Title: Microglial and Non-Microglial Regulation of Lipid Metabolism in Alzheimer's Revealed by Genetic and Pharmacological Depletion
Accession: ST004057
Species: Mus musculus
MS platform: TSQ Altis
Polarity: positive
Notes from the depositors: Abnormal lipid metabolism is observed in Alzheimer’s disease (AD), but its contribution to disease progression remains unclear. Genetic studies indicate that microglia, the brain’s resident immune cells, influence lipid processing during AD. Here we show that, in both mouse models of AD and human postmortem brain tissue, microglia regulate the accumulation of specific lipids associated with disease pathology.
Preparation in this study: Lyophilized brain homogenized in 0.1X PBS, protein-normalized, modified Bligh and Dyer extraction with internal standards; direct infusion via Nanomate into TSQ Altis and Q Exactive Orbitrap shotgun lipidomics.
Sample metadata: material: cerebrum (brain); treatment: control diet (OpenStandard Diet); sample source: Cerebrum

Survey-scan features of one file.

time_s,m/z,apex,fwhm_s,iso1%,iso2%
2,448.3,7.4e5,3,40,-
4,400.2,1.3e5,3,-,-
5,442.2,2.3e5,3,-,-
5,443.2,2.1e5,3,-,-
5,401.2,1.3e5,3,-,-
6,546.3,2.4e5,3,-,-
6,260.1,6.0e4,4,-,-
6,418.3,1.4e5,3,-,-
6,584.0,2.3e4,18,-,-
6,537.9,2.1e4,5,-,-
7,567.3,7.5e4,4,-,-
8,555.4,6.2e4,3,-,-
8,390.0,3.0e4,5,-,-
9,530.4,3.9e5,3,52,-
9,501.2,1.1e5,3,-,-
9,576.9,5.1e4,7,-,-
9,254.2,5.0e4,3,-,-
10,464.3,5.7e5,3,27,-
10,577.3,1.2e5,5,-,-
10,456.3,6.7e4,5,-,-
10,536.4,3.1e4,6,-,-
10,295.2,2.0e5,3,-,-
10,560.4,1.2e5,3,-,-
10,529.0,2.9e4,6,-,-
11,591.6,8.3e4,3,-,-
11,499.4,6.9e4,6,-,-
12,302.1,1.0e5,3,-,-
12,557.9,2.8e4,8,-,-
12,567.7,2.1e4,5,-,-
12,494.6,1.7e4,5,-,-
12,586.7,1.6e4,8,-,-
13,336.2,1.2e5,3,-,-
13,541.9,3.0e4,6,-,-
14,564.3,6.2e4,4,-,-
14,460.7,3.9e4,6,-,-
14,518.0,3.6e4,9,-,-
14,589.9,3.0e4,6,-,-
14,585.7,2.2e4,6,-,-
14,260.0,1.8e4,6,-,-
15,234.1,1.1e5,4,-,-
15,554.4,6.5e4,8,-,-
16,388.2,2.2e5,3,38,-
16,430.3,7.7e4,6,-,-
16,434.3,6.7e4,6,-,-
16,542.3,6.6e4,2,-,-
16,403.3,5.9e4,8,-,-
16,269.0,5.0e4,6,-,-
16,202.1,4.2e4,13,-,-
16,488.1,4.1e4,6,-,-
16,475.3,3.7e4,6,-,-
16,535.3,3.5e4,6,-,-
16,394.0,3.1e4,6,-,-
16,486.1,2.7e4,7,-,-
16,562.0,2.3e4,10,-,-
17,307.1,2.2e5,3,-,-
17,436.3,2.1e5,3,-,-
17,306.2,1.3e5,3,-,-
17,533.4,7.8e4,3,-,-
17,550.3,4.9e4,6,-,-
17,373.5,2.0e4,8,-,-
17,324.6,1.5e4,7,-,-
18,450.3,1.3e5,3,48,-
18,577.1,5.1e4,4,-,-
18,353.5,3.9e4,4,-,-
18,559.8,3.4e4,9,-,-
18,506.0,3.1e4,3,-,-
18,513.7,1.8e4,12,-,-
18,538.0,3.9e4,6,-,-
18,509.4,3.5e4,11,-,-
18,556.1,3.3e4,8,-,-
18,538.8,2.9e4,7,-,-
18,453.0,2.9e4,7,-,-
18,238.2,2.3e4,7,-,-
19,235.1,2.2e5,8,19,-
19,373.2,5.8e4,10,-,-
19,509.1,3.9e4,4,-,-
19,511.1,2.6e4,3,-,-
20,295.2,2.8e5,6,-,-
20,462.2,1.1e5,4,-,-
20,258.2,8.5e4,14,-,-
20,461.3,7.8e4,3,-,-
20,380.3,7.0e4,4,-,-
20,218.1,6.6e4,10,-,-
20,444.2,6.4e4,6,-,-
20,377.7,3.6e4,6,-,-
20,430.8,2.8e4,5,-,-
20,543.1,2.8e4,6,-,-
21,272.2,6.8e4,3,-,-
21,594.5,6.2e4,3,-,-
21,594.0,5.4e4,8,-,-
21,467.3,5.1e4,8,-,-
21,504.3,4.7e4,9,-,-
21,583.3,3.4e4,9,-,-
21,408.6,2.3e4,11,-,-
22,479.3,1.5e5,3,-,-
22,448.3,8.9e4,3,-,-
22,435.2,7.4e4,4,-,-
22,434.4,5.6e4,4,-,-
22,318.2,4.2e4,10,-,-
22,492.6,2.9e4,3,-,-
